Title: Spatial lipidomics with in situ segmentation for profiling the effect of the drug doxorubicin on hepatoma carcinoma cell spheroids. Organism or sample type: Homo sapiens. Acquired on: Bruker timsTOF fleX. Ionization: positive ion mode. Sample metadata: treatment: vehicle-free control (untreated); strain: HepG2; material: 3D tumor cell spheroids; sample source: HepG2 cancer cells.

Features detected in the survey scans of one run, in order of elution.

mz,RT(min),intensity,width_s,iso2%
344.965,9.22,4.4e3,2,-
758.560,9.22,4.1e3,1,-
786.590,9.22,4.0e3,1,-
706.529,9.22,3.9e3,1,11
283.056,9.22,5.5e3,0,-
357.973,9.22,4.7e3,2,19
247.085,9.22,4.3e3,0,-
361.967,9.23,6.4e3,0,-
273.036,9.23,1.8e4,0,-
732.544,9.23,9.3e3,0,-
758.560,9.23,4.9e3,0,-
706.529,9.23,4.3e3,0,-
395.111,9.24,7.4e3,1,-
760.575,9.24,1.3e4,6,-
786.591,9.24,5.5e3,1,-
808.572,9.24,4.3e3,1,-
754.526,9.26,5.1e3,3,-
273.036,9.26,1.2e4,0,-
261.084,9.26,3.8e3,1,-
273.036,9.28,1.2e4,0,4
361.968,9.28,5.2e3,0,5
357.973,9.28,3.7e3,0,18
395.111,9.30,4.0e3,0,-
734.559,9.30,6.7e3,3,-
782.557,9.30,8.5e3,4,-
756.541,9.30,4.9e3,4,-
728.511,9.30,4.6e3,1,-
273.036,9.31,1.2e4,1,-
706.529,9.31,6.9e3,2,-
395.111,9.32,5.9e3,1,-
283.066,9.32,4.3e3,1,-
283.065,9.33,4.2e3,1,-
395.111,9.34,1.1e4,1,-
283.057,9.34,5.1e3,0,-
395.111,9.35,1.0e4,1,-
361.967,9.37,1.1e4,2,-
433.233,9.37,6.7e3,1,-
344.965,9.37,4.4e3,1,5
247.085,9.37,5.5e3,0,-
375.983,9.37,4.2e3,2,-
283.056,9.37,1.2e4,1,-
395.111,9.37,6.6e3,0,-
239.103,9.37,3.7e3,2,-
357.973,9.37,6.2e3,2,-
247.085,9.37,5.5e3,0,-
333.014,9.37,4.6e3,0,-
273.036,9.38,1.2e4,1,-
361.967,9.38,4.1e3,0,7
732.544,9.38,1.0e4,0,-
758.560,9.38,5.5e3,0,-
395.111,9.38,6.1e3,1,-
786.591,9.39,5.8e3,1,-
761.579,9.40,5.6e3,1,-
754.526,9.41,5.2e3,5,-
261.084,9.41,4.2e3,1,-
273.036,9.41,1.2e4,0,-
273.036,9.42,9.9e3,0,-
395.111,9.42,5.1e3,1,-
283.066,9.42,4.6e3,1,-
382.821,9.42,3.5e3,1,-
273.036,9.43,1.4e4,0,3
361.967,9.43,4.2e3,0,-
808.573,9.44,3.6e3,2,-
782.557,9.44,9.5e3,3,26
756.541,9.44,5.1e3,3,-
760.575,9.44,1.4e4,2,-
734.559,9.44,7.4e3,3,-
788.605,9.44,3.9e3,2,-
728.511,9.46,4.7e3,2,-
273.036,9.46,1.1e4,0,-
706.529,9.47,8.2e3,2,-
273.036,9.48,1.2e4,0,3
283.066,9.48,4.1e3,1,-
457.013,9.48,4.7e3,0,-
732.544,9.48,9.3e3,0,-
786.591,9.48,5.6e3,0,-
758.559,9.48,5.2e3,0,-
761.579,9.48,5.0e3,0,-
706.529,9.48,5.3e3,0,-
184.070,9.50,1.8e4,2,2
433.233,9.50,4.3e3,2,-
344.965,9.50,4.2e3,2,-
362.973,9.50,3.6e3,2,11
247.085,9.50,5.4e3,1,-
357.973,9.50,7.7e3,1,-
375.983,9.50,4.2e3,2,7
283.057,9.51,9.3e3,1,-
361.967,9.51,9.2e3,2,-
395.111,9.52,9.0e3,2,-
333.014,9.52,4.6e3,2,-
273.036,9.53,1.7e4,0,-
283.057,9.53,3.5e3,0,-
361.967,9.53,3.5e3,0,-
395.111,9.53,7.9e3,1,-
457.014,9.54,5.0e3,1,-
760.575,9.54,1.7e4,1,-
732.544,9.54,1.2e4,1,-
273.036,9.54,1.2e4,0,-
786.591,9.54,7.1e3,1,-
758.559,9.54,5.5e3,1,-
361.967,9.54,3.8e3,0,-
788.605,9.54,3.5e3,1,-
706.529,9.55,7.4e3,1,-
783.561,9.55,4.0e3,2,-
754.526,9.55,5.5e3,2,-
728.511,9.55,3.9e3,2,-
782.557,9.56,8.5e3,2,-
734.559,9.56,6.2e3,2,-
782.557,9.58,1.4e4,2,28
754.526,9.58,7.6e3,2,-
756.541,9.58,7.0e3,2,-
728.511,9.58,5.9e3,1,-
810.588,9.58,4.3e3,2,-
808.573,9.58,4.3e3,2,-
261.084,9.58,4.1e3,1,-
732.545,9.59,1.2e4,1,-
706.529,9.59,1.0e4,1,-
734.559,9.59,1.0e4,1,-
761.579,9.59,9.7e3,1,-
758.559,9.59,5.5e3,2,-
760.575,9.60,1.9e4,2,-
273.036,9.60,1.3e4,0,-
788.605,9.60,5.2e3,1,-
361.967,9.60,4.6e3,0,-
707.533,9.60,4.3e3,1,5
735.563,9.60,4.2e3,1,-
762.586,9.60,4.0e3,1,12
273.036,9.62,1.4e4,0,3
786.590,9.63,5.2e3,2,-
760.575,9.64,7.8e3,1,-
433.233,9.64,5.2e3,2,13
706.529,9.64,4.5e3,1,-
184.070,9.65,1.8e4,1,-
361.967,9.65,1.1e4,2,8
357.973,9.65,7.2e3,2,-
732.544,9.65,6.9e3,1,-
247.085,9.65,5.7e3,1,-
333.014,9.65,4.9e3,2,-
375.983,9.65,4.8e3,2,-
344.965,9.65,4.1e3,2,-
203.059,9.65,3.5e3,2,-
395.111,9.66,1.1e4,2,4
283.056,9.67,7.6e3,0,-
273.036,9.68,1.9e4,0,-
361.967,9.68,3.9e3,0,-
760.575,9.68,1.4e4,0,13
732.544,9.68,1.2e4,0,25
782.557,9.68,7.2e3,1,-
786.591,9.68,6.5e3,0,25
758.560,9.68,6.3e3,0,-
706.529,9.68,5.6e3,0,9
754.527,9.68,4.5e3,1,-
395.111,9.68,9.8e3,1,-
283.066,9.68,4.7e3,0,-
457.014,9.69,4.0e3,0,-
496.715,9.69,3.9e3,0,-
786.590,9.69,5.6e3,2,-
382.820,9.69,5.4e3,1,-
760.575,9.70,1.3e4,2,-
754.526,9.70,6.9e3,2,-
758.559,9.70,4.9e3,2,-
808.572,9.70,4.2e3,2,-
732.544,9.70,1.2e4,1,-
706.529,9.70,8.2e3,2,-
395.111,9.71,9.0e3,1,-
273.035,9.71,7.2e3,1,-
283.066,9.71,6.7e3,1,5
261.084,9.71,4.8e3,2,6
273.036,9.72,9.0e3,1,-
782.557,9.72,9.4e3,2,-
756.541,9.72,5.2e3,4,-
734.559,9.74,7.7e3,1,10
788.605,9.74,4.2e3,1,14
810.588,9.74,3.7e3,2,21
784.570,9.74,3.5e3,1,-
395.111,9.75,7.6e3,1,-
728.511,9.75,4.9e3,2,-
283.066,9.75,4.6e3,1,-
273.035,9.76,1.0e4,1,3
706.529,9.76,7.7e3,1,-
786.591,9.77,5.3e3,1,-
395.111,9.78,8.8e3,1,-
283.065,9.78,4.0e3,1,-
732.545,9.78,9.3e3,1,-
758.560,9.78,4.5e3,1,-
361.967,9.81,1.1e4,1,7
247.085,9.81,5.7e3,1,-
274.039,9.81,5.0e3,2,-
375.983,9.81,4.8e3,1,-
433.233,9.81,4.1e3,2,-
344.965,9.81,3.5e3,2,-
395.111,9.81,9.7e3,2,-
357.973,9.81,6.9e3,1,-
333.014,9.81,4.2e3,2,-
283.057,9.81,5.9e3,1,-
273.036,9.82,1.4e4,0,-
760.575,9.82,1.3e4,0,12
732.545,9.82,1.1e4,0,27
786.590,9.82,6.5e3,0,28
758.560,9.82,5.8e3,0,-
706.529,9.82,5.1e3,0,9
361.967,9.82,4.1e3,0,-
333.014,9.82,3.9e3,0,-
395.111,9.83,1.1e4,0,3
261.084,9.83,5.2e3,0,7
283.065,9.83,5.9e3,0,-
381.813,9.84,1.2e4,1,-
495.708,9.84,7.2e3,1,-
786.591,9.84,5.9e3,1,-
758.560,9.84,4.2e3,1,-
364.810,9.84,4.1e3,0,-
808.572,9.84,4.0e3,1,-
273.036,9.84,1.1e4,0,-
782.557,9.87,9.2e3,2,28
754.526,9.87,4.9e3,1,-
273.036,9.88,9.2e3,0,-
496.715,9.88,9.3e3,0,-
382.820,9.88,8.5e3,0,-
381.813,9.88,3.6e3,0,-
760.575,9.90,1.5e4,1,22
734.559,9.90,8.6e3,1,9
706.530,9.90,8.3e3,0,10
273.035,9.90,6.1e3,0,-
756.541,9.90,4.9e3,3,-
728.511,9.90,4.8e3,1,-
788.606,9.90,4.7e3,1,18
261.084,9.90,4.5e3,0,-
786.591,9.92,5.6e3,1,-
758.560,9.93,5.1e3,0,-
732.545,9.93,9.9e3,1,-
395.111,9.93,5.9e3,1,-
433.233,9.94,3.9e3,2,-
395.111,9.96,1.1e4,2,-
283.057,9.96,7.8e3,1,-
361.967,9.96,8.4e3,2,7
357.973,9.96,6.3e3,0,17
247.085,9.96,4.2e3,0,-
375.983,9.96,3.6e3,1,12
333.014,9.96,5.0e3,1,-
333.014,9.97,5.8e3,0,-
247.085,9.97,3.6e3,0,-
382.820,9.98,1.4e4,1,-
496.715,9.98,1.3e4,1,-
381.813,9.98,9.0e3,1,-
495.708,9.98,5.4e3,1,-
457.014,9.98,3.7e3,1,-
360.701,9.98,3.6e3,1,-
366.104,9.98,9.3e3,1,-
395.111,9.98,8.0e3,1,4
283.066,9.98,3.5e3,1,-
273.036,9.99,1.7e4,0,-
760.575,9.99,1.6e4,0,-
732.544,9.99,1.1e4,0,-
786.590,9.99,6.4e3,0,-
758.559,9.99,5.6e3,0,-
361.967,9.99,4.6e3,0,-
754.526,9.99,5.6e3,3,-
810.587,10.01,3.5e3,3,-
734.559,10.01,7.4e3,2,-
706.529,10.01,7.3e3,3,-
788.605,10.01,3.6e3,2,-
273.036,10.01,1.2e4,1,-
782.557,10.01,9.6e3,2,29
756.541,10.01,5.3e3,2,-
728.510,10.01,4.4e3,2,-
261.084,10.01,4.1e3,3,-
283.066,10.01,3.8e3,1,-
198.994,10.01,3.5e3,0,-
782.557,10.05,9.3e3,2,24
734.559,10.05,6.5e3,1,-
728.511,10.05,5.8e3,1,-
754.526,10.05,5.3e3,2,-
756.541,10.05,5.1e3,1,-
706.529,10.06,8.4e3,1,-
760.575,10.06,1.5e4,1,18
732.544,10.06,9.6e3,1,-
786.591,10.06,5.8e3,1,-
788.605,10.06,4.3e3,1,-
808.573,10.06,3.5e3,2,-
261.084,10.07,4.0e3,1,-
758.559,10.08,4.8e3,1,-
395.111,10.08,6.4e3,1,-
361.967,10.08,4.4e3,1,-
261.084,10.10,3.6e3,1,-
395.111,10.10,1.1e4,1,4
239.103,10.10,3.8e3,2,-
283.056,10.11,1.0e4,0,-
361.967,10.11,8.9e3,1,7
357.973,10.11,6.5e3,1,15
247.085,10.11,6.5e3,0,-
333.014,10.11,5.5e3,1,-
433.233,10.11,5.1e3,1,12
301.066,10.11,3.8e3,0,-
203.059,10.11,4.4e3,1,-
457.014,10.12,5.6e3,0,-
758.560,10.12,4.8e3,1,-
760.575,10.12,1.2e4,2,-
732.545,10.12,9.4e3,1,-
786.591,10.12,5.5e3,2,-
754.526,10.13,4.8e3,1,-
782.557,10.14,7.3e3,2,22
761.579,10.14,4.6e3,2,-
706.530,10.14,4.2e3,1,-
734.558,10.14,3.5e3,1,-
754.526,10.15,5.0e3,1,-
395.111,10.15,6.4e3,0,-
361.967,10.16,3.9e3,1,-
357.973,10.16,3.6e3,0,-
283.066,10.16,3.8e3,1,-
734.559,10.16,8.4e3,1,-
756.541,10.16,5.5e3,1,-
783.561,10.16,4.9e3,1,-
261.084,10.16,4.3e3,2,-
728.511,10.17,4.4e3,1,-
760.575,10.17,1.5e4,1,-
273.035,10.17,1.3e4,0,3
782.557,10.17,1.0e4,1,-
732.544,10.17,8.5e3,1,-
706.529,10.17,7.1e3,1,11
786.590,10.17,4.8e3,1,-
788.605,10.17,4.7e3,1,-
810.588,10.17,3.8e3,1,26
735.563,10.17,3.5e3,1,-
758.559,10.17,3.8e3,1,-
273.036,10.18,1.1e4,0,-
395.111,10.18,5.0e3,0,-
760.575,10.20,1.2e4,1,21
732.544,10.20,8.6e3,1,-
782.557,10.20,8.3e3,1,26
728.511,10.20,6.0e3,1,19
754.526,10.20,5.0e3,1,-
756.541,10.20,4.2e3,1,-
758.559,10.20,4.0e3,1,-
788.605,10.20,3.8e3,1,-
706.529,10.20,8.8e3,1,9
734.559,10.20,6.4e3,1,-
273.036,10.21,1.4e4,1,-
786.590,10.22,4.0e3,0,-
361.967,10.23,6.8e3,1,7
395.111,10.25,1.2e4,1,3
239.102,10.25,3.7e3,2,-
283.057,10.25,6.2e3,0,-
361.967,10.25,5.5e3,1,-
357.973,10.25,3.5e3,1,19
382.820,10.25,1.5e4,0,-
496.715,10.25,1.5e4,0,-
381.813,10.25,9.8e3,0,-
495.708,10.25,5.6e3,0,-
457.014,10.25,3.6e3,0,-
333.014,10.26,4.3e3,1,-
457.013,10.27,4.0e3,0,-
261.084,10.27,3.7e3,1,-
283.065,10.27,4.4e3,1,-
808.572,10.28,3.5e3,2,-
754.526,10.28,5.3e3,2,-
457.014,10.29,5.3e3,0,-
760.575,10.29,1.6e4,2,18
732.544,10.29,1.1e4,1,-
273.036,10.29,8.3e3,1,-
706.529,10.29,7.5e3,1,-
786.591,10.29,5.5e3,1,-
758.560,10.29,5.0e3,1,-
788.605,10.29,4.3e3,2,-
782.557,10.30,9.1e3,2,-
728.511,10.30,3.9e3,1,-
273.035,10.31,1.0e4,1,-
273.036,10.32,1.4e4,1,-
782.557,10.33,1.2e4,1,29
754.526,10.33,5.4e3,1,-
810.588,10.33,4.3e3,1,-
808.573,10.33,3.5e3,1,-
756.541,10.33,6.4e3,1,-
261.084,10.34,3.9e3,1,-
760.575,10.34,1.6e4,1,19
273.036,10.34,1.3e4,0,-
706.529,10.34,9.9e3,1,9
732.544,10.34,9.5e3,1,-
734.559,10.34,8.3e3,1,10
728.511,10.34,5.3e3,1,20
395.111,10.34,5.0e3,1,-
788.606,10.34,4.4e3,1,21
786.590,10.34,4.2e3,1,-
758.559,10.34,3.6e3,1,-
273.036,10.36,1.3e4,0,2
283.066,10.36,4.0e3,0,-
283.065,10.37,3.5e3,0,-
361.967,10.38,5.8e3,0,-
361.967,10.40,3.7e3,1,-
395.111,10.40,1.1e4,2,4
239.103,10.40,3.6e3,2,-
433.233,10.40,3.5e3,1,-
273.036,10.41,1.6e4,1,-
283.057,10.41,4.6e3,1,-
786.590,10.43,5.7e3,1,-
756.541,10.46,5.3e3,1,-
754.526,10.46,5.2e3,1,-
728.511,10.46,4.6e3,1,-
395.111,10.46,4.4e3,0,-
810.588,10.46,3.8e3,2,22
273.036,10.46,1.1e4,0,-
